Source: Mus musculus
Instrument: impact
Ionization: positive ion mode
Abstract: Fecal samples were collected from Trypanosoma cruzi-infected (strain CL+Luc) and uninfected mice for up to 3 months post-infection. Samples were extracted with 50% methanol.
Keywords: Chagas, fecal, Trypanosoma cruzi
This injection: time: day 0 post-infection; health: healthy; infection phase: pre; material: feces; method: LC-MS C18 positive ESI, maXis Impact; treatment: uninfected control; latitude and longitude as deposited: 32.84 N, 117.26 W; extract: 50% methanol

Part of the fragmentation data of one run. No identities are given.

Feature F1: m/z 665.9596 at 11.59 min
87.0493/31
115.0811/28
117.0952/64
133.0905/27
158.9678/37
226.9555/58
409.2636/36
417.2650/39
446.2863/55
447.2944/40
467.3097/35
467.8118/31
475.3093/35
490.3171/28
496.3300/49
496.8298/27
525.3499/33
525.8493/29
526.3475/40
533.3489/41
554.3716/40
663.4384/81
663.6910/96
663.9437/76
664.1936/39
664.4310/30
665.9551/100

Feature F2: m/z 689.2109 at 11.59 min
117.0954/6
133.0896/8
157.1249/7
175.1362/8
380.2443/5
389.2553/7
409.2651/6
432.2761/7
438.2871/5
447.2916/5
467.3086/8
496.3353/6
525.3475/6
547.3702/7
554.3712/6
563.3746/5
583.3849/7
600.3865/5
612.4050/5
669.9547/11
670.2021/9
679.4526/5
686.1174/11
686.4542/7
686.7997/15
687.1337/16
687.4643/11
689.2084/100

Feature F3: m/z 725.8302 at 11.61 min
117.0959/5
175.1367/4
186.1276/4
233.1782/3
313.2010/3
380.2470/6
380.7482/3
389.2532/6
409.2690/8
409.7702/3
438.2884/8
438.7907/4
447.2924/7
467.3096/7
467.8119/3
496.3322/6
496.8307/4
505.3331/5
525.3511/6
525.8535/4
554.3702/4
563.3723/5
621.4146/5
679.4603/6
706.1500/8
706.4847/10
706.8168/4
725.8314/100

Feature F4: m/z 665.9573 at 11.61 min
117.0961/41
158.9683/43
175.1377/33
226.9554/55
380.2505/33
409.2677/44
417.2636/42
438.2929/35
446.2866/33
447.2952/37
453.7982/31
467.3149/58
475.3069/45
482.3129/30
489.3167/37
496.3308/37
496.8315/44
504.3269/33
525.3481/30
540.3548/38
562.3777/31
591.3862/38
620.4130/30
663.4388/50
663.6882/57
663.9375/57
665.9575/100

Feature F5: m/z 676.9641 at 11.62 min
99.0840/41
117.0953/59
186.1272/45
380.2473/42
410.2606/39
417.2634/36
431.2803/49
433.2752/51
438.2858/54
438.7886/36
447.2970/40
461.2948/43
467.3100/56
468.3022/42
496.3284/38
504.3297/37
525.8560/42
533.3492/41
554.3793/54
555.3593/38
583.3911/36
584.3854/43
605.9144/40
656.4310/46
674.4468/58
674.7023/54
675.4473/100
676.9659/72

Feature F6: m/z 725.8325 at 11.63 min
117.0960/5
175.1370/4
186.1278/3
351.2274/3
371.2415/3
380.2491/5
389.2526/5
409.2693/7
409.7724/3
438.2906/8
438.7907/5
447.2946/7
467.3106/8
467.8127/5
496.3320/8
496.8333/4
505.3340/5
525.3538/6
525.8541/3
554.3734/4
554.8748/3
563.3758/5
621.4167/6
679.4599/6
680.4635/3
706.1503/4
706.4847/5
725.8332/100

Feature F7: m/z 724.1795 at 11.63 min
117.0959/71
175.1378/57
186.1279/43
233.1772/37
313.1999/45
351.2267/43
380.2498/74
389.2516/82
409.2696/100
409.7709/39
438.2903/89
438.7924/67
447.2949/94
467.3098/79
467.8098/44
496.3297/70
496.8351/43
505.3315/93
525.3531/73
525.8577/43
554.3710/56
563.3765/68
621.4178/74
679.4604/69
706.1558/51
720.8288/39
721.1615/61
721.4971/45

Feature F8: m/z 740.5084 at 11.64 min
117.0960/4
175.1375/3
373.2393/3
375.2368/3
380.2496/3
402.2602/4
409.2699/3
431.2810/5
433.2786/3
438.2906/4
447.2951/4
460.3023/5
467.3098/5
467.8121/3
489.3230/4
491.3166/3
496.3313/3
505.3325/3
518.3433/4
525.3536/3
563.3776/3
576.3868/3
665.4469/3
679.4578/4
723.4899/3
737.4987/6
738.5052/2
740.5079/100

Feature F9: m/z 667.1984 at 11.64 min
117.0970/6
133.0904/7
226.9540/7
389.2520/5
417.2618/5
419.2625/5
438.2894/7
447.2917/6
467.3131/6
467.8116/4
475.3035/7
482.3122/5
490.3149/5
496.8343/6
505.3335/5
519.3361/5
525.3569/5
533.3513/5
554.3746/8
554.8750/5
555.3753/6
562.3728/5
583.3964/6
591.3851/6
598.3951/5
620.4092/5
621.4125/5
667.1974/100

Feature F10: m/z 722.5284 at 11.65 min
117.0960/45
175.1366/41
186.1286/32
233.1776/27
313.2009/28
351.2252/28
371.2421/28
380.2487/65
389.2538/61
409.2690/71
409.7695/34
438.2901/79
438.7903/43
447.2932/74
467.3093/100
467.8141/50
496.3316/79
496.8331/43
505.3338/58
525.3510/63
525.8553/25
554.3727/47
554.8764/27
563.3755/64
583.3914/33
621.4196/74
679.4608/69
720.8251/29

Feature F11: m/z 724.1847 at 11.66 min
117.0962/71
175.1370/42
186.1281/30
233.1788/31
351.2293/28
371.2434/28
380.2488/58
380.7513/29
389.2532/57
409.2716/74
409.7716/39
438.2908/100
438.7927/56
447.2947/91
467.3116/97
467.8145/53
496.3340/89
496.8331/45
505.3361/72
525.3546/67
525.8561/38
554.3749/53
563.3773/63
583.3961/43
621.4193/68
679.4632/80
680.4655/30
721.1613/26

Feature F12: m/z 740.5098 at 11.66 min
117.0963/4
175.1373/2
186.1299/3
373.2415/2
380.2477/3
389.2541/3
402.2615/3
409.2717/4
431.2822/3
433.2795/3
438.2899/4
447.2983/4
460.3035/4
467.3105/4
489.3232/4
489.8262/2
491.3188/3
496.3337/4
505.3365/2
518.3465/4
525.3542/3
547.3663/3
563.3777/3
621.4198/4
679.4645/3
723.4914/4
737.5026/4
740.5109/100

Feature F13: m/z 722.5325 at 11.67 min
99.0858/25
117.0961/45
175.1377/40
186.1286/34
233.1787/26
313.2009/34
351.2288/36
371.2431/27
380.2488/56
389.2528/54
409.2705/79
409.7716/31
438.2906/100
438.7923/36
447.2942/67
467.3116/85
467.8136/36
496.3333/83
496.8360/40
505.3372/59
525.3537/62
525.8562/29
554.3751/47
554.8756/29
563.3762/52
583.3959/25
621.4200/58
679.4623/62

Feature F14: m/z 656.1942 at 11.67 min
117.0974/5
175.1389/4
226.9544/6
391.2316/3
395.2581/3
403.2596/3
409.2715/6
424.2753/3
439.2774/5
446.2845/5
453.2974/5
467.3152/4
482.8265/3
496.3301/5
504.3296/3
511.3403/6
519.3434/5
533.3542/4
554.3668/4
563.3761/4
569.3797/4
569.8798/4
584.3845/4
598.4012/5
652.6891/3
652.9414/4
654.4163/4
656.1929/100

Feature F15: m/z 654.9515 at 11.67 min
117.0971/79
133.0910/61
175.1387/99
226.9550/82
352.2155/58
381.2391/61
395.2534/93
409.2640/56
419.2649/60
424.2747/71
438.2917/74
439.2862/60
446.2933/57
453.3004/90
453.7956/56
454.2903/60
496.3357/91
505.3301/85
525.3545/65
540.3600/78
548.3630/53
555.3583/64
621.4155/67
651.4309/70
652.4406/86
652.6810/100
652.9403/85
653.1869/65

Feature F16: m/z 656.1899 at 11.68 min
117.0969/4
157.1266/4
175.1360/4
381.2334/3
389.2542/3
395.2574/4
405.2530/3
417.2667/6
438.2895/4
439.2819/4
453.2893/4
453.7954/4
467.3122/8
468.3070/3
482.3136/5
482.8193/3
489.3233/5
496.3284/3
504.3297/3
511.3339/4
525.3530/5
540.3585/5
554.3655/5
593.3823/3
598.3948/3
641.4382/3
652.6829/4
656.1895/100

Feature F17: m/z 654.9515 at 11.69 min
115.0782/60
175.1359/61
226.9559/100
381.2395/57
424.2706/67
446.2860/65
447.2938/57
453.2908/60
467.3088/91
467.8130/71
490.3134/70
496.3382/70
496.8348/61
497.3279/79
505.3308/72
511.3400/69
519.3372/65
540.3564/73
554.3715/76
563.3801/67
569.8788/58
621.4187/66
651.4334/71
652.1846/62
652.4361/93
652.6793/73
652.9416/69
653.4385/69

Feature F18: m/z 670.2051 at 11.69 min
226.9554/5
409.2697/2
438.2925/3
467.3095/2
475.3097/2
504.3329/2
525.3537/2
554.3744/3
655.9373/4
656.1915/7
656.4418/4
666.7084/5
666.9471/49
667.0779/3
667.1978/100
667.4474/75
667.7003/47
667.7763/4
667.9487/21
668.2032/6
668.4534/4
670.2066/42

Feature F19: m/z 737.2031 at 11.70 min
117.0958/83
175.1371/51
373.2426/40
380.2490/45
389.2524/61
402.2614/57
409.2699/75
431.2814/96
433.2795/45
438.2909/80
438.7899/53
447.2956/65
460.3028/100
467.3112/64
489.3223/84
489.8232/39
491.3169/46
496.3322/77
505.3364/53
518.3434/55
525.3544/60
547.3680/46
549.3568/42
563.3784/53
621.4171/49
665.4440/52
679.4587/53
723.4882/55

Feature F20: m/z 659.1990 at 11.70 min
90.9823/2
157.1261/2
226.9542/3
380.2469/2
409.2697/3
453.2943/2
467.3128/3
496.8340/2
525.3533/3
554.3763/2
644.9300/3
645.1816/3
655.9393/54
656.0345/2
656.1052/3
656.1896/100
656.4394/75
656.6920/45
656.9434/18
657.1951/7
657.4391/3
659.1987/36

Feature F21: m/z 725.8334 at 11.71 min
117.0958/4
175.1370/3
186.1277/2
313.2014/2
351.2275/3
380.2476/5
389.2519/6
409.2684/7
409.7707/3
438.2903/9
438.7920/4
447.2932/6
467.3103/8
467.8123/4
496.3314/6
496.8342/4
505.3351/5
525.3532/4
525.8543/3
554.3726/4
554.8753/2
563.3772/5
583.3939/2
583.8945/2
621.4169/5
679.4611/5
680.4644/2
725.8331/100

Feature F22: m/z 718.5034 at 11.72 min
99.0850/33
117.0954/73
157.1116/31
157.1251/47
175.1366/55
186.1287/30
233.1780/47
331.2108/32
351.2293/38
380.2493/60
389.2513/60
409.2694/68
438.2900/87
447.2937/100
467.3108/81
467.8102/28
496.3313/87
505.3358/73
525.3524/68
525.8543/31
554.3720/39
563.3763/55
583.3947/30
621.4167/60
679.4591/79
714.9778/71
715.2288/48
715.4781/30

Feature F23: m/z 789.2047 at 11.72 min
117.0956/5
175.1361/3
186.1275/3
226.9567/2
388.2469/3
389.2508/3
409.2689/4
417.2639/5
417.7665/2
438.2878/5
438.7911/3
446.2882/4
447.2890/3
467.3073/3
496.3346/3
496.8341/3
504.3274/3
533.3471/3
554.3748/2
563.3785/3
679.4639/4
725.4978/4
725.8362/3
726.1675/3
737.5012/3
740.1769/5
740.5094/7
789.2071/100

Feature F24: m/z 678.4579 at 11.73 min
99.0870/5
117.0920/6
226.9551/6
371.2451/7
380.2442/5
389.2536/7
409.2702/11
409.7694/5
438.2857/6
447.2891/8
467.3156/8
496.3280/14
525.3520/11
549.3489/7
554.3669/10
554.8785/7
583.3989/8
583.9005/7
636.9154/6
642.4264/6
659.4472/6
666.9522/5
669.3990/8
675.4432/8
675.9481/7
676.4562/6
678.4558/100

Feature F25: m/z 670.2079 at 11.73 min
158.9689/4
226.9536/6
446.2768/2
453.2971/4
467.3059/4
475.3016/4
496.3315/2
496.8424/3
533.3450/3
591.3890/3
655.9418/7
656.1907/6
656.4348/5
656.6951/2
666.4625/6
666.7064/8
666.9476/59
667.1978/100
667.3182/3
667.3635/3
667.4473/82
667.6977/47
667.7847/4
667.9516/26
668.1346/2
668.1981/8
668.4520/3
670.2072/43

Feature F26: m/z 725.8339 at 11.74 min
117.0959/3
175.1374/2
186.1290/2
313.2024/2
351.2274/2
380.2493/4
380.7499/2
389.2534/4
409.2686/6
409.7717/3
438.2910/7
438.7919/4
447.2944/6
467.3121/7
467.8118/4
496.3320/6
496.8337/3
505.3362/5
525.3536/5
525.8551/3
554.3734/4
554.8763/2
563.3779/5
583.3938/2
621.4198/5
679.4594/6
680.4619/2
725.8350/100

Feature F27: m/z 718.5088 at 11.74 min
99.0855/30
117.0960/79
157.1088/35
157.1262/39
175.1374/73
186.1280/41
233.1783/35
380.2488/51
389.2544/75
409.2686/80
409.7715/29
438.2910/91
447.2960/96
467.3113/100
467.8122/32
496.3317/70
496.8377/27
505.3351/71
525.3535/78
525.8534/31
554.3734/45
563.3772/81
583.3950/35
621.4188/78
679.4613/99
714.9778/52
715.2264/41
715.4822/31

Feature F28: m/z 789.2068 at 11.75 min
99.0863/3
117.0974/4
175.1380/3
186.1292/3
233.1798/3
388.2487/3
405.2473/3
417.2674/3
431.2823/3
438.2884/3
446.2878/3
467.3101/3
475.3155/3
496.3334/4
504.3268/4
504.8332/3
505.3345/3
525.3521/3
533.3500/3
563.3862/3
620.4131/3
621.4155/3
679.4542/3
725.4987/4
725.8338/3
740.1742/4
740.5088/4
789.2101/100

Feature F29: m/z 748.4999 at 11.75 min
226.9550/3
725.5005/99
725.8362/100
726.1682/70
726.5021/34
726.8373/16
727.1761/5
728.7447/2
744.5004/3
744.8458/26
745.1804/30
745.5131/23
745.8506/10
746.1771/5
746.8565/2
748.4982/2

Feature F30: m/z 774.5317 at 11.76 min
117.0959/5
157.1285/3
226.9559/4
366.2325/3
380.2488/3
395.2520/3
409.2694/4
409.7712/3
419.2663/3
424.2741/3
438.2921/3
438.7978/3
447.2967/4
453.2957/6
453.7969/3
467.3136/5
482.3195/4
496.3338/4
511.3368/4
593.3909/3
621.4089/3
725.4988/14
725.8361/14
726.1694/12
726.5062/5
737.5019/3
767.5161/4
774.5335/100

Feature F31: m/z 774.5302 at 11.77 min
117.0963/3
157.1266/4
175.1371/3
380.2484/3
389.2548/3
395.2572/3
409.2656/4
438.2918/5
447.2940/3
453.2974/5
467.3111/4
482.3130/4
482.8168/3
496.3326/4
505.3389/3
511.3388/4
540.3611/4
554.3748/3
569.3787/3
679.4636/3
709.4739/3
725.4992/11
725.8358/14
726.1711/7
726.5045/3
737.4976/3
767.5124/3
774.5309/100

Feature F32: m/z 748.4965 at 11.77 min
725.4064/2
725.5004/86
725.8336/100
726.1675/69
726.5010/42
726.8392/18
727.1749/5
744.5000/3
744.8432/35
745.1785/49
745.5150/36
745.8467/13
746.1763/5
746.5131/2
748.4955/2

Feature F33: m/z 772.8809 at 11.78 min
99.0850/22
115.0803/20
117.0966/44
175.1374/34
226.9560/33
361.2188/20
380.2495/21
424.2717/32
438.2917/27
447.2946/29
453.2972/28
467.3059/24
482.3180/24
482.8186/23
496.3309/22
511.3423/26
540.3535/23
563.3787/24
583.3927/19
679.4620/21
709.4729/23
725.5001/82
725.8362/100
726.1671/46
726.5087/20
767.5104/21
769.5264/21
769.8463/20

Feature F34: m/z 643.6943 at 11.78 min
99.0846/23
117.0963/22
186.1272/24
395.2437/23
417.2666/27
424.2777/26
438.2856/26
438.7898/23
439.2902/29
467.3046/32
475.3037/21
491.3214/21
496.3336/49
504.3359/30
511.3394/24
511.8406/23
525.3521/22
533.8580/21
541.8383/25
547.3680/22
554.3793/29
554.8674/21
555.3670/24
576.3867/29
640.4073/100
640.9128/76
641.4247/59
641.9166/26

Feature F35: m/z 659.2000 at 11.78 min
117.0974/3
226.9512/2
380.2508/2
389.2505/3
424.2787/3
447.2918/2
467.3122/4
496.3323/3
554.3757/2
554.8699/2
644.9313/4
645.1768/4
655.8568/2
655.9398/50
656.1227/4
656.1897/100
656.3246/3
656.4421/75
656.6937/45
656.9409/22
657.0312/2
657.1954/8
657.4505/3
659.2009/34

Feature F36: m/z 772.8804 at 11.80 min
115.0809/24
117.0951/44
175.1372/33
226.9546/31
233.1777/25
389.2527/28
409.2686/25
419.2648/30
424.2755/29
438.2929/37
447.2947/29
453.2943/45
467.3080/30
467.8099/25
477.3038/31
496.3339/27
511.3362/33
540.3571/28
554.3735/29
569.3787/29
621.4163/26
709.4707/24
725.4938/74
725.8325/100
726.1640/54
726.5028/38
737.5010/33
767.5128/31

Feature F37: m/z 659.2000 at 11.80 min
216.9285/2
226.9543/3
380.2539/2
467.3097/5
489.3275/2
511.8415/2
525.3660/2
540.3552/2
554.3730/4
598.9062/2
644.9409/8
645.1773/3
645.4328/6
645.6871/3
655.9395/54
656.0580/2
656.1910/100
656.4417/85
656.5936/2
656.6926/48
656.9458/24
657.1958/9
657.4395/3
659.1981/38

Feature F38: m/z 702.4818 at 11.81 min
87.0484/26
99.0856/27
115.0810/29
117.0967/42
175.1358/37
226.9554/100
233.1780/34
351.2276/30
389.2581/24
409.2722/34
432.2727/30
438.2912/39
467.3153/31
496.3247/32
505.3354/25
569.3779/24
577.3766/31
584.3847/33
621.4185/33
679.4653/29
681.9611/31
698.9492/74
699.4568/47
699.9694/32
700.2045/30
700.4705/45
700.7209/34
702.4834/39

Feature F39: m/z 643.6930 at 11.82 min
133.0911/21
175.1363/29
402.2583/24
409.2674/44
424.2775/22
431.2848/24
438.2932/28
447.2922/26
454.2903/26
460.3024/23
467.3114/52
483.3052/22
489.3248/21
496.3297/36
496.8323/26
518.3453/26
519.3345/21
525.3502/38
533.3451/20
541.3711/23
551.3340/21
554.3767/38
583.3865/27
621.4240/25
640.4110/100
640.9138/94
641.4134/54
641.9279/27

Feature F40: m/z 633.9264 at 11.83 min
87.0499/6
90.9825/8
158.9691/19
226.9553/54
362.9309/4
375.2384/4
380.2508/4
388.2440/4
403.2535/4
438.2880/4
439.2907/3
447.2892/4
467.3084/11
490.3138/5
496.3322/8
504.3327/4
519.3384/4
525.3499/4
540.3727/3
554.3748/4
555.3707/5
563.3765/6
621.4265/3
630.6697/4
631.3998/18
632.4152/6
633.9250/100

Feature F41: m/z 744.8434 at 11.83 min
117.0960/9
175.1367/7
186.1282/8
371.2420/6
389.2527/6
409.2673/9
438.2886/12
447.2941/7
467.3117/9
496.3261/9
505.3363/6
525.3494/7
554.3776/7
563.3785/8
621.4174/8
679.4634/9
725.4987/75
725.8334/86
726.1691/52
726.5032/25
726.8340/7
737.5002/9
740.8445/7
741.1765/26
741.5080/16
741.8485/5
743.2568/8
744.8441/100

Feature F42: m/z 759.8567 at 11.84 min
99.0861/3
117.0953/5
175.1356/3
375.2402/3
389.2556/5
402.2628/5
409.2701/4
431.2843/6
431.7833/3
433.2783/4
447.2939/4
467.3108/5
489.3260/3
496.3317/4
496.8378/3
505.3335/3
518.3457/3
525.3582/4
547.3654/3
554.3728/3
665.4493/3
679.4650/5
737.5013/4
740.1725/4
740.5086/6
756.4991/4
756.9996/4
759.8564/100

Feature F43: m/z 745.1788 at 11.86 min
117.0960/6
175.1361/5
186.1261/4
380.2488/5
389.2499/6
409.2693/9
438.2872/6
447.2954/6
467.3089/8
467.8101/5
496.3306/8
505.3352/5
525.3542/5
525.8530/4
554.8784/4
563.3725/6
621.4235/5
679.4623/6
725.4980/38
725.8345/46
726.1674/22
726.5021/10
726.8400/5
737.5048/7
741.5189/4
743.2515/4
743.5044/6
745.1808/100

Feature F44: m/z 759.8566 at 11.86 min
117.0959/4
157.1264/3
175.1379/3
373.2371/3
375.2385/3
380.2497/4
389.2513/4
402.2589/3
431.2820/5
433.2787/5
438.2927/3
447.2931/3
460.3039/5
467.3122/5
489.3226/3
496.3309/3
505.3370/3
518.3462/6
525.3542/3
547.3650/3
547.8670/3
554.3761/3
621.4155/3
679.4603/3
737.5002/3
740.5118/3
756.9958/3
759.8561/100

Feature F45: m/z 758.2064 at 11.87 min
117.0960/92
175.1378/88
226.9557/54
380.2475/61
389.2555/54
402.2632/99
409.2715/75
431.2819/92
438.2924/61
438.7907/64
447.2960/100
460.3023/68
467.3086/75
489.3223/88
491.3194/69
505.3282/71
518.3464/66
525.3529/97
525.8543/53
621.4227/55
679.4570/65
723.4808/63
737.5044/68
740.1760/52
754.5104/52
755.1902/73
755.8571/53
756.4980/93

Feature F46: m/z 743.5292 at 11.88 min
87.0494/12
117.0961/19
175.1360/15
351.2306/12
380.2480/16
389.2524/19
409.2717/25
438.2894/22
438.7922/12
447.2944/24
467.3143/24
496.3343/20
496.8334/13
505.3416/20
525.3544/24
554.3763/16
563.3769/19
621.4174/20
679.4604/21
725.5008/68
725.8333/65
726.1664/26
737.5041/22
740.1760/84
740.5104/100
740.8479/68
741.1809/40
741.5145/14

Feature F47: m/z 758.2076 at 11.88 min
117.0959/100
157.1266/47
175.1369/50
226.9558/45
373.2381/55
389.2561/70
402.2609/73
409.2693/60
431.2788/73
438.2908/67
447.2977/50
460.3056/65
467.3092/47
467.8140/64
489.3244/53
496.3363/51
518.3491/67
547.3654/52
554.3728/57
621.4213/52
665.4460/44
679.4697/53
723.4885/51
737.5043/90
754.5123/80
754.8492/52
755.1881/53
756.4994/58

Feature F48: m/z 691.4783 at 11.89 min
99.0857/50
117.0950/64
158.9693/49
175.1393/49
216.9291/62
226.9546/100
380.2516/72
388.2460/49
409.2725/50
438.2851/56
439.2849/44
460.3057/50
467.3041/65
482.3192/44
505.3392/59
511.3393/65
525.3546/55
554.3737/63
569.3843/48
577.3743/51
583.4002/75
583.8924/45
584.3875/70
598.4009/44
621.4202/63
670.9529/68
689.2130/52
689.4505/91

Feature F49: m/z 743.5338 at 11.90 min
117.0965/32
233.1778/19
380.2489/26
389.2540/36
409.2692/36
438.2921/52
447.2955/41
467.3115/45
467.8178/21
496.3322/47
496.8368/22
505.3339/29
525.3547/28
525.8566/20
554.3747/28
563.3792/33
583.3969/22
621.4190/30
679.4662/39
725.5016/76
725.8352/75
726.1684/39
737.5042/35
738.5043/22
740.1749/65
740.5113/100
740.8441/62
741.1821/38

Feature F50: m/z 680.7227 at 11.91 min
117.0950/25
133.0896/25
381.2392/27
388.2457/28
395.2542/36
409.2680/36
417.2715/26
438.2916/28
446.2886/25
447.2919/25
453.2994/26
475.3131/31
497.3261/33
504.3266/32
525.3481/25
526.3483/33
533.3561/25
533.8514/29
548.3591/32
651.4395/25
667.4238/28
677.4135/100
677.7111/30
677.9598/58
678.2037/64
678.4186/96
678.6993/26
680.7211/46

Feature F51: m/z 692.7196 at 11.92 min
117.0953/5
157.1293/5
175.1351/6
226.9583/10
233.1785/5
359.2224/5
380.2473/6
402.2635/5
409.2653/6
410.2667/5
431.2835/5
438.2902/7
439.2820/5
467.3055/5
496.3350/6
497.3293/6
518.3448/5
525.3552/6
525.8461/5
526.3491/5
555.3619/6
563.3821/5
621.4165/5
670.9626/5
679.4602/5
689.4489/5
690.4666/5
692.7169/100
